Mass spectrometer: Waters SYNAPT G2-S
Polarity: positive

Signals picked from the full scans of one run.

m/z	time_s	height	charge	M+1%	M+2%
225.197	1256	4.0e2	-	-	-
287.314	1256	2.6e2	-	-	-
251.046	1260	4.4e2	-	-	-
575.500	1260	4.0e2	-	-	-
399.356	1265	8.0e2	-	-	-
537.489	1265	5.1e2	-	-	-
615.181	1265	4.2e2	-	-	-
166.134	1265	3.8e2	-	-	-
687.449	1265	3.7e2	-	-	-
753.235	1268	9.9e2	-	-	-
792.661	1268	7.5e2	-	-	-
705.121	1268	7.0e2	-	-	-
266.195	1268	6.6e2	-	-	-
611.355	1268	4.8e2	-	-	-
385.377	1268	3.8e2	-	-	-
577.126	1268	2.9e2	-	-	-
483.179	1273	6.9e2	-	-	-
459.308	1273	5.9e2	-	-	-
175.145	1273	5.7e2	-	-	-
749.519	1273	5.5e2	-	-	-
287.779	1273	5.3e2	-	-	-
570.595	1273	4.9e2	-	-	-
153.090	1273	3.7e2	-	-	-
688.207	1277	8.8e2	-	-	-
473.308	1277	5.7e2	-	-	-
441.317	1277	5.7e2	-	-	-
472.576	1277	4.7e2	-	-	-
334.692	1277	4.5e2	-	-	-
779.139	1280	9.8e2	1	56	-
750.559	1280	9.3e2	-	-	-
585.281	1280	8.0e2	-	-	-
517.350	1280	8.0e2	-	-	-
846.706	1280	6.4e2	-	-	-
702.420	1280	6.2e2	-	-	-
635.401	1280	5.2e2	-	-	-
498.237	1280	4.5e2	-	-	-
252.173	1285	8.0e2	-	-	-
708.126	1285	7.3e2	-	-	-
527.245	1285	5.2e2	-	-	-
818.663	1285	4.2e2	-	-	-
